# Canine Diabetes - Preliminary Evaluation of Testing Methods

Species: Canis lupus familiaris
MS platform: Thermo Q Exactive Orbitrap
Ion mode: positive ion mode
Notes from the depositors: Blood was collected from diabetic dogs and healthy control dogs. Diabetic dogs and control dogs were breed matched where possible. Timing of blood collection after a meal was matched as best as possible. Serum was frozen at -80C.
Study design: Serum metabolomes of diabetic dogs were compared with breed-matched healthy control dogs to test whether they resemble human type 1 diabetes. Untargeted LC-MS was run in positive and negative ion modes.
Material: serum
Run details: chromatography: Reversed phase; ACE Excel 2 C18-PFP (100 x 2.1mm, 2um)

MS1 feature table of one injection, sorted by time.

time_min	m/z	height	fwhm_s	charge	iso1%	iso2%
0.92	90.0912	3.0e5	2	-	-	-
0.92	186.9558	2.8e5	19	-	-	-
0.92	164.0371	2.2e5	2	-	-	-
0.92	106.9918	1.8e5	15	-	-	-
0.92	142.0243	1.2e6	2	-	-	-
0.92	211.0432	7.5e5	2	-	-	-
0.92	206.0877	7.1e5	2	-	-	-
0.92	243.0029	2.0e5	1	-	-	-
0.92	123.0439	2.0e5	14	-	-	-
0.92	140.0290	2.0e5	3	-	-	-
0.92	134.5213	1.8e5	2	-	-	-
0.92	293.2060	6.2e5	1	-	-	-
0.92	143.5262	6.0e5	2	-	-	-
0.92	143.0562	5.5e5	2	-	-	-
0.92	136.5071	3.2e5	1	-	-	-
0.92	110.0086	2.3e5	15	-	-	-
0.92	125.0595	2.0e5	20	-	-	-
0.93	173.0915	3.6e5	3	-	-	-
0.93	137.5259	3.4e5	3	-	-	-
0.93	297.1524	3.3e5	2	-	-	-
0.93	123.5941	3.3e5	2	-	-	-
0.93	279.1908	2.8e5	3	-	-	-
0.93	200.9953	2.5e5	14	-	-	-
0.93	299.1594	2.0e5	1	-	-	-
0.93	163.1095	1.2e6	2	-	-	-
0.93	186.0871	3.4e5	2	-	-	-
0.93	139.0624	1.8e5	2	-	-	-
0.94	143.1064	3.5e5	16	-	-	-
0.94	205.0810	3.4e5	2	-	-	-
0.94	155.1064	1.8e5	15	-	-	-
0.94	133.0717	6.5e5	2	-	-	-
0.94	114.0321	4.9e5	1	-	-	-
0.94	89.0346	3.0e5	302	-	-	-
0.94	157.0857	2.0e5	16	-	-	-
0.94	111.0803	1.9e5	20	-	-	-
0.94	146.0808	4.1e5	3	-	-	-
0.94	171.9916	4.0e5	19	-	-	-
0.94	135.9451	3.1e5	15	-	-	-
0.94	143.0311	3.0e5	4	-	-	-
0.94	186.9804	2.7e5	15	-	-	-
0.94	171.1377	1.9e5	14	-	-	-
0.95	84.9596	8.9e5	16	-	-	-
0.95	97.0759	2.6e5	2	-	-	-
0.95	176.9714	2.4e5	11	-	-	-
0.95	111.0392	2.4e5	12	-	-	-
0.95	210.0603	1.9e5	2	-	-	-
0.95	115.0501	1.9e5	3	-	-	-
0.95	121.0495	1.7e5	2	-	-	-
0.95	166.0261	1.7e5	2	-	-	-
0.95	168.0321	6.2e5	2	-	-	-
0.95	108.5364	2.2e5	8	-	-	-
0.96	157.0606	1.1e6	2	1	8	-
0.96	126.0219	2.6e5	3	-	-	-
0.96	177.9794	1.8e5	10	-	-	-
0.96	158.0026	4.3e5	20	-	-	-
0.96	196.0630	1.9e5	2	-	-	-
0.96	132.0653	5.7e5	3	-	-	-
0.96	115.0753	4.3e5	91	-	-	-
0.96	197.0893	4.1e5	2	-	-	-
0.96	82.0263	1.8e5	14	-	-	-
0.97	205.0014	3.2e5	4	-	-	-
0.97	159.0765	1.8e5	3	-	-	-
0.97	118.5256	3.9e5	4	-	-	-
0.97	120.0235	3.7e5	19	-	-	-
0.97	150.0313	2.2e5	2	-	-	-
0.97	104.0341	2.2e5	4	-	-	-
0.97	172.0715	2.0e5	2	-	-	-
0.97	201.0613	1.9e5	2	-	-	-
0.99	184.0712	1.3e6	2	1	7	3
0.99	109.5204	6.2e5	4	-	-	-
0.99	103.0389	1.0e6	3	1	4	-
1.00	233.1238	8.1e5	3	1	8	-
1.00	156.0414	2.1e5	8	-	-	-
1.01	185.0302	5.0e5	2	-	-	-
1.01	212.1024	2.4e5	2	-	-	-
1.01	239.1230	3.7e5	2	-	-	-
1.01	113.0708	3.4e5	2	-	-	-
1.01	165.1229	2.2e5	3	-	-	-
1.02	142.0473	1.4e6	3	1	4	6
1.02	150.0139	3.9e5	20	2	31	-
1.02	166.0835	7.8e5	2	1	7	-
1.02	112.0756	5.0e5	2	1	7	-
1.02	158.0450	3.1e5	2	-	-	-
1.02	180.0862	1.9e5	3	-	-	-
1.03	225.1227	1.3e6	2	1	12	-
1.03	146.5385	1.2e6	2	-	-	-
1.03	217.0677	1.0e6	3	1	8	-
1.03	212.1122	1.0e6	2	1	7	-
1.03	187.0709	4.8e5	3	-	-	-
1.03	130.0498	4.7e5	5	-	-	-
1.03	130.0861	3.9e5	3	-	-	-
1.03	197.0892	2.5e5	2	-	-	-
1.03	279.0382	2.2e5	2	-	-	-
1.03	137.5333	4.9e5	2	-	-	-
1.03	109.0316	3.1e5	2	-	-	-
1.05	128.0704	7.9e5	3	1	7	-
1.05	125.0709	4.6e5	3	1	6	-
1.05	189.1229	4.3e5	2	1	8	-
1.05	128.0340	3.5e5	3	-	-	-
1.05	143.0813	9.4e5	3	1	7	-
